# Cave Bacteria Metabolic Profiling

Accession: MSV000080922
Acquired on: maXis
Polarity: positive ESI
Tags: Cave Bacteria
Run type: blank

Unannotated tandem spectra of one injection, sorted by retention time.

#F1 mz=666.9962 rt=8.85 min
m/e | norm. int.
127.9905 | 6
157.1075 | 8
257.2022 | 7
274.9680 | 6
285.0761 | 7
324.1076 | 6
352.9457 | 6
373.2223 | 6
377.0260 | 6
385.1357 | 6
413.9849 | 6
415.9621 | 12
419.3203 | 7
438.0905 | 6
455.9892 | 7
458.8969 | 6
463.9223 | 7
477.9890 | 6
483.1349 | 6
484.9017 | 6
539.9933 | 9
584.3432 | 6
589.1581 | 6
601.5594 | 6
602.0264 | 6
622.0257 | 100
623.0302 | 29
624.0439 | 7

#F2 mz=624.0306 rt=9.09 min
m/e | norm. int.
393.9691 | 3
455.9860 | 3
475.9923 | 3
477.9879 | 5
540.0044 | 12
558.0145 | 4
622.0292 | 100

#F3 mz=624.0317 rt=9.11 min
m/e | norm. int.
393.9695 | 3
413.9743 | 2
455.9854 | 2
475.9923 | 3
477.9874 | 5
540.0047 | 11
558.0143 | 4
622.0284 | 100

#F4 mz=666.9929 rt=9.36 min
m/e | norm. int.
110.0686 | 6
115.8546 | 6
125.9902 | 7
156.0776 | 6
226.1173 | 6
237.0363 | 8
272.8691 | 7
323.2028 | 6
355.0436 | 6
377.0567 | 6
393.9683 | 7
400.1493 | 7
413.2732 | 6
479.0152 | 7
480.9135 | 6
483.7816 | 9
490.5380 | 9
494.0088 | 9
538.0001 | 6
540.0056 | 18
541.0010 | 7
549.9189 | 6
558.0140 | 8
580.8646 | 6
622.0255 | 100
623.0365 | 15
624.0386 | 11
626.1128 | 8

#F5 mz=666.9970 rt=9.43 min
m/e | norm. int.
103.0037 | 8
129.0993 | 10
136.0760 | 8
138.9044 | 8
156.0727 | 8
187.1418 | 8
199.0675 | 8
227.1046 | 8
229.1493 | 8
270.9583 | 8
306.9623 | 9
324.2364 | 8
344.8481 | 9
351.0139 | 10
382.9309 | 8
385.1317 | 8
430.1883 | 9
445.6994 | 9
455.9898 | 8
477.9883 | 18
525.1865 | 9
540.0137 | 10
559.0179 | 8
589.8481 | 11
622.0270 | 100
622.1242 | 14
623.0256 | 14
624.0406 | 8

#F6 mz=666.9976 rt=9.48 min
m/e | norm. int.
177.0387 | 9
190.0846 | 11
196.0390 | 9
201.1229 | 9
203.9375 | 9
211.1449 | 9
227.1407 | 11
232.0803 | 11
266.1211 | 15
268.0247 | 10
274.1380 | 9
305.0717 | 9
316.0034 | 10
354.9388 | 13
357.2381 | 10
373.9599 | 10
384.9289 | 9
410.7314 | 11
418.0593 | 9
516.2147 | 10
540.0047 | 10
540.0907 | 10
563.7322 | 11
571.8171 | 10
602.0298 | 14
622.0280 | 100
623.0304 | 14
638.6190 | 9

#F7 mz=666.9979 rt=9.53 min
m/e | norm. int.
136.0726 | 9
141.0727 | 10
147.0753 | 8
178.1326 | 7
229.1643 | 7
251.1210 | 7
266.9389 | 10
301.0886 | 15
304.1696 | 7
323.1670 | 8
329.1656 | 9
377.2188 | 8
393.9626 | 7
411.0215 | 8
432.0992 | 9
459.1906 | 9
461.2374 | 8
478.1277 | 8
478.2147 | 8
485.1467 | 7
507.0293 | 8
540.0067 | 15
573.2201 | 8
589.1289 | 8
602.0342 | 7
622.0247 | 100
622.1474 | 9
623.0197 | 18

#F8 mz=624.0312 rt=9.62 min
m/e | norm. int.
393.9685 | 3
415.9696 | 2
455.9854 | 3
475.9927 | 3
477.9883 | 4
540.0045 | 13
558.0143 | 4
622.0285 | 100
624.0306 | 2

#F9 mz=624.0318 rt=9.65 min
m/e | norm. int.
393.9692 | 3
413.9752 | 2
415.9702 | 2
455.9864 | 3
475.9921 | 3
477.9877 | 6
540.0049 | 11
558.0143 | 4
622.0287 | 100

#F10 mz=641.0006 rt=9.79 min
m/e | norm. int.
94.0639 | 91
110.0710 | 86
156.0728 | 69
158.0882 | 66
171.0861 | 65
177.0441 | 74
185.1216 | 67
216.0896 | 69
231.1186 | 74
235.1429 | 67
252.1463 | 69
253.1208 | 69
306.9148 | 65
329.1587 | 65
338.2216 | 80
348.1859 | 79
351.1781 | 70
361.2697 | 80
371.1671 | 73
387.1632 | 99
438.9108 | 69
501.0722 | 65
519.2047 | 66
540.0035 | 100
540.1190 | 77
540.7705 | 77
602.0218 | 99
638.3635 | 78

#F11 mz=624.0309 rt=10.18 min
m/e | norm. int.
393.9694 | 3
413.9767 | 2
415.9706 | 2
475.9916 | 2
477.9875 | 5
540.0046 | 11
558.0149 | 4
622.0289 | 100

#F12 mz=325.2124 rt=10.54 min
m/e | norm. int.
107.0944 | 12
107.9725 | 9
111.0447 | 9
113.0943 | 14
119.0840 | 8
135.0475 | 16
135.0832 | 9
140.0242 | 10
149.1285 | 11
165.0869 | 8
167.0850 | 10
169.1339 | 9
171.0860 | 10
173.1279 | 9
175.1502 | 8
186.2294 | 12
191.0918 | 13
191.1825 | 8
193.1085 | 11
193.1620 | 10
195.0857 | 10
209.1500 | 12
214.2148 | 8
243.2121 | 11
246.0755 | 8
256.1805 | 9
289.2091 | 11
325.2140 | 100

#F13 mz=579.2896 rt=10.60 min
m/e | norm. int.
149.0417 | 7
181.0977 | 6
205.0803 | 10
221.1297 | 4
226.1294 | 5
274.2073 | 5
277.2157 | 6
279.2000 | 5
293.2138 | 8
294.2199 | 9
298.2534 | 5
299.0916 | 5
301.1407 | 100
301.2061 | 9
302.1411 | 17
305.1551 | 5
309.1543 | 5
313.2150 | 5
314.1442 | 5
319.1484 | 6
321.2350 | 8
322.2465 | 5
323.2161 | 6
323.2566 | 5
327.2285 | 12
412.1509 | 4
461.1694 | 5
577.3587 | 7

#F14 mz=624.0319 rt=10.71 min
m/e | norm. int.
393.9696 | 3
455.9855 | 2
475.9915 | 3
477.9872 | 4
540.0044 | 11
558.0140 | 3
622.0283 | 100

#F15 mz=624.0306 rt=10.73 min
m/e | norm. int.
393.9688 | 3
455.9857 | 2
475.9916 | 3
477.9876 | 5
540.0037 | 11
558.0140 | 4
622.0286 | 100
624.0301 | 3

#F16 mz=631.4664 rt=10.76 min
m/e | norm. int.
107.0840 | 6
163.0321 | 7
168.9579 | 6
211.1447 | 7
242.7501 | 7
303.2286 | 7
305.2428 | 13
306.2501 | 6
316.2330 | 6
321.2397 | 10
321.2972 | 6
322.2421 | 6
323.2062 | 6
327.2284 | 100
328.2303 | 23
328.2933 | 6
329.2429 | 19
333.1661 | 6
337.0947 | 6
345.2409 | 8
349.2314 | 6
349.3287 | 6
351.2505 | 15
357.2285 | 6
359.3034 | 6
370.0684 | 7
429.1600 | 6
537.5850 | 8

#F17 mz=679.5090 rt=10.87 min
m/e | norm. int.
146.0909 | 3
181.1350 | 2
184.0195 | 2
209.0818 | 2
227.2275 | 3
233.9553 | 2
285.1463 | 2
297.2036 | 2
305.2427 | 16
306.2008 | 2
329.2015 | 3
349.2313 | 5
349.2669 | 9
350.2688 | 4
351.2492 | 100
352.2525 | 24
353.0985 | 2
353.2115 | 2
353.2602 | 3
355.2205 | 2
367.1869 | 2
369.2153 | 3
377.3012 | 2
378.3370 | 2
431.1492 | 3
473.1630 | 3
537.4890 | 5
677.4622 | 4

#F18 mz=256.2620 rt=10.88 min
m/e | norm. int.
102.0900 | 10
119.0877 | 10
120.0772 | 8
121.0813 | 11
128.1456 | 9
129.0721 | 12
130.1243 | 21
139.1129 | 7
143.0824 | 10
144.1347 | 10
147.0752 | 10
149.0925 | 14
153.0012 | 14
171.0825 | 9
173.1302 | 9
177.1576 | 10
179.1261 | 10
181.0761 | 10
183.1092 | 10
201.1115 | 9
210.1293 | 8
223.8721 | 10
228.1212 | 9
229.8899 | 8
240.1494 | 8
244.2141 | 11
245.1748 | 9
256.2610 | 100

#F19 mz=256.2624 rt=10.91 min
m/e | norm. int.
88.9456 | 8
102.0919 | 11
109.0927 | 9
114.0898 | 9
116.1117 | 7
119.0817 | 12
120.0925 | 6
130.1243 | 6
131.0856 | 7
134.0950 | 6
142.0825 | 8
145.1028 | 6
149.0513 | 6
155.1032 | 8
157.1323 | 7
159.1178 | 7
161.0938 | 6
167.1053 | 8
169.1078 | 6
171.1170 | 9
172.1676 | 8
187.1145 | 6
201.1651 | 7
209.1163 | 7
218.1689 | 7
238.2557 | 6
241.1578 | 6
256.2603 | 100

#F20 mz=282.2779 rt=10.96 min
m/e | norm. int.
105.0696 | 52
109.0968 | 41
114.0898 | 49
117.0673 | 35
119.0852 | 65
123.0776 | 49
125.1002 | 35
133.0997 | 47
134.0912 | 39
138.1113 | 37
143.0877 | 100
149.0239 | 56
153.1262 | 36
155.0851 | 50
157.1009 | 57
159.0818 | 39
171.1214 | 35
173.0935 | 49
173.1303 | 36
175.1079 | 35
175.1421 | 42
181.0989 | 39
199.1498 | 41
223.1530 | 90
229.1579 | 36
238.8760 | 34
240.2673 | 55
257.1925 | 55

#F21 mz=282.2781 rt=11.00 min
m/e | norm. int.
91.0558 | 16
95.0864 | 19
100.0754 | 20
114.1303 | 20
117.0709 | 16
134.0957 | 100
135.0984 | 31
149.0199 | 19
150.0250 | 16
155.0856 | 20
157.1050 | 16
159.0801 | 19
159.1195 | 30
164.1203 | 20
173.1317 | 16
177.1657 | 16
182.1075 | 27
197.0646 | 18
199.1152 | 30
210.1280 | 36
211.1092 | 16
225.1636 | 30
228.9087 | 16
236.1558 | 16
240.2636 | 17
242.1721 | 21
249.1657 | 17
282.2762 | 17

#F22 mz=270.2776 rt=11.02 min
m/e | norm. int.
105.0710 | 35
107.0852 | 35
109.0990 | 36
111.0801 | 97
121.0997 | 52
128.0699 | 31
131.0840 | 42
135.0793 | 59
136.0704 | 32
143.0867 | 34
145.1003 | 38
149.0949 | 48
159.0779 | 33
159.1212 | 59
163.1090 | 73
171.1176 | 100
173.1305 | 32
175.1073 | 49
177.1314 | 85
187.1070 | 66
189.1637 | 38
200.1966 | 42
201.1617 | 86
215.1423 | 53
217.1566 | 41
229.1555 | 40
258.1954 | 74
270.2786 | 88

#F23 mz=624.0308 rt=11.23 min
m/e | norm. int.
393.9702 | 3
455.9877 | 2
475.9919 | 4
477.9871 | 6
540.0048 | 12
558.0148 | 5
622.0280 | 100
624.0304 | 3

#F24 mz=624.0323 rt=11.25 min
m/e | norm. int.
331.9531 | 2
393.9694 | 3
413.9760 | 2
415.9727 | 2
455.9870 | 2
475.9912 | 3
477.9882 | 6
540.0042 | 13
558.0167 | 5
622.0288 | 100
624.0314 | 2

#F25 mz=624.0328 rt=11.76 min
m/e | norm. int.
393.9701 | 3
455.9854 | 3
475.9913 | 3
477.9882 | 5
540.0043 | 12
558.0168 | 4
622.0287 | 100

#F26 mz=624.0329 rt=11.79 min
m/e | norm. int.
331.9526 | 2
393.9693 | 3
413.9757 | 2
415.9714 | 3
455.9863 | 3
475.9929 | 3
477.9882 | 6
540.0046 | 13
558.0154 | 4
622.0288 | 100
624.0316 | 2

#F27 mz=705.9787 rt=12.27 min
m/e | norm. int.
213.0818 | 14
220.1349 | 11
228.0946 | 11
237.1345 | 15
244.1337 | 12
329.9599 | 11
391.8040 | 12
406.8978 | 13
434.0646 | 12
436.5197 | 11
468.3087 | 12
476.1094 | 11
517.7791 | 12
539.9990 | 13
545.3379 | 12
556.3242 | 11
561.4368 | 11
564.2899 | 11
574.0254 | 12
602.0216 | 19
612.7516 | 15
622.0267 | 22
624.4982 | 11
630.3035 | 15
632.8912 | 12
644.0087 | 100
645.0101 | 14
705.9791 | 20

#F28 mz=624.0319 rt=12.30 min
m/e | norm. int.
393.9698 | 3
413.9755 | 2
455.9864 | 2
475.9917 | 3
477.9873 | 4
540.0055 | 10
558.0143 | 3
622.0289 | 100
624.0308 | 2

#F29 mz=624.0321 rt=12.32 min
m/e | norm. int.
393.9695 | 3
415.9719 | 2
455.9861 | 2
475.9921 | 3
477.9877 | 5
540.0051 | 12
558.0151 | 4
622.0291 | 100

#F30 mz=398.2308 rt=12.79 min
m/e | norm. int.
113.9632 | 18
115.9592 | 100
133.9693 | 28
151.9822 | 6
157.9693 | 9
186.9612 | 7
238.8748 | 7
247.9316 | 12
267.9367 | 7
270.9835 | 8
271.9354 | 7
277.9693 | 6
288.9298 | 8
292.9208 | 7
296.9745 | 6
311.9454 | 11
313.2044 | 7
313.9417 | 10
316.9792 | 6
326.9858 | 10
331.9519 | 8
334.9276 | 6
335.9407 | 6
336.9827 | 8
351.9612 | 6
353.9512 | 8
373.9639 | 9
395.9646 | 6

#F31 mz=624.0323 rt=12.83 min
m/e | norm. int.
393.9700 | 3
413.9763 | 2
415.9705 | 2
455.9857 | 3
475.9921 | 3
477.9880 | 5
540.0048 | 12
558.0143 | 4
622.0291 | 100
624.0317 | 2

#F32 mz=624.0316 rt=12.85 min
m/e | norm. int.
393.9694 | 3
455.9852 | 3
475.9912 | 3
477.9874 | 4
540.0042 | 12
558.0142 | 4
622.0287 | 100

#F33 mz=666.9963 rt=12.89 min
m/e | norm. int.
55.9702 | 6
137.9900 | 6
175.1187 | 7
181.0149 | 6
182.9079 | 6
230.1586 | 6
244.1678 | 5
244.9201 | 5
265.9560 | 5
360.2503 | 5
395.1277 | 7
413.9892 | 6
448.7894 | 6
457.9311 | 7
459.4296 | 5
477.9717 | 9
478.9771 | 6
482.8906 | 5
502.8491 | 7
539.9971 | 16
542.8159 | 5
555.0074 | 5
622.0234 | 100
622.1424 | 5
623.0280 | 18
625.8846 | 6
625.9791 | 5
652.2186 | 5

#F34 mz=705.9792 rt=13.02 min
m/e | norm. int.
125.9948 | 13
152.9449 | 13
227.0301 | 13
258.1436 | 13
295.0253 | 14
312.1534 | 12
319.7923 | 10
332.2131 | 11
337.1586 | 14
359.2324 | 12
378.6607 | 13
423.9409 | 13
426.1169 | 14
444.1192 | 11
478.2065 | 11
492.9276 | 11
496.8586 | 14
513.9417 | 15
535.8083 | 14
539.9989 | 15
602.0156 | 18
603.0381 | 12
622.0293 | 11
635.9501 | 14
644.0052 | 100
644.9921 | 16
645.0695 | 12
705.9784 | 53

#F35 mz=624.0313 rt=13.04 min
m/e | norm. int.
393.9703 | 2
455.9862 | 2
475.9913 | 3
477.9877 | 5
540.0043 | 11
558.0148 | 4
622.0288 | 100

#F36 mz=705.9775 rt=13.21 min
m/e | norm. int.
127.9974 | 10
195.0914 | 13
205.0634 | 10
256.9984 | 11
266.8548 | 10
267.0204 | 12
355.2126 | 9
357.2047 | 16
378.8464 | 11
386.1666 | 10
407.0261 | 13
413.9327 | 11
453.1881 | 13
457.9398 | 11
472.1535 | 10
491.1728 | 10
495.9597 | 11
532.0926 | 15
540.0010 | 20
550.0782 | 11
602.0206 | 21
620.9714 | 11
622.0245 | 16
623.0500 | 11
625.6114 | 12
644.0076 | 100
644.1169 | 9
645.0233 | 14

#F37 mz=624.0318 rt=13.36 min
m/e | norm. int.
393.9694 | 3
455.9857 | 2
475.9925 | 3
477.9882 | 6
540.0045 | 11
558.0143 | 4
622.0290 | 100

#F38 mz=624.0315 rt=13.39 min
m/e | norm. int.
393.9692 | 3
413.9760 | 2
455.9864 | 3
475.9917 | 3
477.9874 | 5
540.0043 | 13
558.0153 | 4
622.0286 | 100
624.0303 | 2

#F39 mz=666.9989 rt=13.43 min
m/e | norm. int.
135.0058 | 10
159.0769 | 10
183.0907 | 11
195.0812 | 11
217.1193 | 10
236.1284 | 9
280.9531 | 9
284.0267 | 10
291.9468 | 10
292.1370 | 9
358.6598 | 13
359.2549 | 10
390.2511 | 11
393.9658 | 9
401.2915 | 15
403.8919 | 14
420.9093 | 11
427.2006 | 11
431.7731 | 10
447.3545 | 10
459.7363 | 11
539.9957 | 21
577.5638 | 14
599.2506 | 10
611.2563 | 10
622.0236 | 100
623.0264 | 34
665.0735 | 12

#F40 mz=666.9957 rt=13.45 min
m/e | norm. int.
91.9647 | 11
169.0589 | 12
176.1196 | 10
188.0594 | 12
232.1349 | 12
317.0539 | 11
324.0254 | 11
331.2174 | 11
366.2510 | 12
404.3114 | 11
411.9733 | 11
415.6570 | 11
437.9118 | 11
440.2859 | 12
454.2251 | 11
457.9862 | 15
471.2293 | 12
475.9877 | 11
486.2202 | 11
493.3687 | 11
497.8691 | 14
539.2736 | 13
540.0142 | 10
591.3120 | 12
602.0203 | 17
608.1053 | 11
622.0239 | 100
623.0308 | 15

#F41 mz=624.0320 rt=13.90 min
m/e | norm. int.
393.9694 | 3
455.9871 | 2
475.9929 | 3
477.9879 | 5
540.0045 | 10
558.0139 | 4
622.0286 | 100
624.0302 | 2

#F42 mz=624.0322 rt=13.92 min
m/e | norm. int.
393.9701 | 3
413.9768 | 2
455.9862 | 2
475.9922 | 3
477.9890 | 5
540.0048 | 11
558.0153 | 3
622.0287 | 100
624.0326 | 2

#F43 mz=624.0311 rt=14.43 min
m/e | norm. int.
331.9527 | 2
393.9694 | 3
413.9769 | 2
455.9865 | 3
475.9937 | 3
477.9880 | 5
540.0042 | 12
541.0081 | 2
558.0154 | 4
622.0289 | 100
624.0304 | 3

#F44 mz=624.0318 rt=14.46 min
m/e | norm. int.
393.9693 | 3
415.9726 | 2
455.9871 | 3
475.9921 | 3
477.9877 | 6
540.0051 | 13
558.0147 | 5
622.0289 | 100
624.0327 | 2

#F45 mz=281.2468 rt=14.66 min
m/e | norm. int.
93.0701 | 9
94.0701 | 9
95.0849 | 10
107.0834 | 19
109.1055 | 11
121.0283 | 14
125.0918 | 9
133.0614 | 10
135.1224 | 17
140.1160 | 10
149.0228 | 100
149.1283 | 13
150.0248 | 31
150.9797 | 9
151.0271 | 8
151.1147 | 10
152.0563 | 9
153.1195 | 8
169.1081 | 9
170.1021 | 9
170.1903 | 11
189.1405 | 8
192.1788 | 9
213.1323 | 10
227.1380 | 15
228.8878 | 8
241.2014 | 8
247.2369 | 12

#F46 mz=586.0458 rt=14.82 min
m/e | norm. int.
125.9924 | 10
168.0008 | 10
190.9021 | 14
214.9950 | 10
231.0452 | 9
273.2271 | 10
274.9283 | 10
285.1418 | 10
287.9392 | 12
289.9462 | 10
291.2338 | 14
311.2617 | 9
331.9592 | 11
351.0011 | 12
351.9735 | 11
391.9754 | 12
393.9649 | 14
407.2783 | 10
413.9869 | 11
414.9762 | 9
455.9777 | 14
476.0240 | 10
558.0137 | 100
558.1378 | 10
559.0161 | 12
560.0099 | 14
583.3344 | 11
586.0447 | 43

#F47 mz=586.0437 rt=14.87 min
m/e | norm. int.
111.1201 | 10
136.0656 | 9
167.9467 | 10
177.1260 | 10
186.9635 | 15
199.1657 | 9
267.9398 | 9
278.1513 | 9
285.9560 | 9
299.2394 | 10
301.1413 | 13
311.1987 | 10
327.1960 | 9
335.2667 | 9
351.2523 | 10
375.2603 | 9
379.3569 | 11
393.9689 | 25
411.9732 | 18
414.9747 | 9
421.1253 | 10
441.0243 | 9
455.9790 | 27
475.9906 | 29
478.3713 | 9
558.0148 | 100
559.0128 | 28
586.0419 | 36

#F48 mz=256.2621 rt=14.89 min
m/e | norm. int.
93.0717 | 5
97.1051 | 7
102.0890 | 6
107.0851 | 7
114.0857 | 5
121.0857 | 8
124.0366 | 6
132.0497 | 6
137.1320 | 5
141.0680 | 6
143.0770 | 6
144.1348 | 8
145.0995 | 5
146.0694 | 5
151.0773 | 6
158.1545 | 12
162.1147 | 7
169.0924 | 5
170.1046 | 8
201.1962 | 6
203.8779 | 5
213.2528 | 5
214.1827 | 5
220.1288 | 6
221.8485 | 6
253.0936 | 5
254.1446 | 5
256.2620 | 100

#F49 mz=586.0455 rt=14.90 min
m/e | norm. int.
125.0993 | 11
168.0730 | 12
182.9642 | 13
267.2151 | 12
268.9823 | 11
283.2767 | 13
301.1434 | 36
302.2487 | 11
309.9586 | 13
318.9821 | 11
319.2613 | 11
327.2240 | 11
329.9631 | 12
331.9520 | 13
349.9645 | 13
351.0102 | 12
393.9703 | 35
406.1639 | 14
413.9711 | 12
433.9772 | 12
455.9899 | 20
476.0482 | 11
493.9980 | 12
496.0058 | 15
558.0126 | 100
558.1221 | 15
559.0150 | 33
586.0452 | 65

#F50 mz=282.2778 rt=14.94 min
m/e | norm. int.
93.0691 | 55
95.0875 | 34
100.0760 | 43
105.0695 | 43
107.0865 | 60
108.0902 | 46
109.1009 | 50
110.1020 | 43
111.0803 | 43
121.0996 | 87
123.1172 | 44
124.1120 | 34
131.0880 | 36
133.0996 | 37
135.1161 | 70
141.0705 | 42
145.0997 | 65
147.0802 | 52
149.0217 | 36
159.0820 | 47
167.0824 | 41
171.1133 | 45
173.0974 | 35
173.1347 | 37
197.1316 | 100
201.1293 | 52
211.1496 | 54
243.1717 | 52

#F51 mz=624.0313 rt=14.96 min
m/e | norm. int.
393.9685 | 4
455.9861 | 2
475.9911 | 3
477.9879 | 4
540.0040 | 12
558.0139 | 4
622.0284 | 100
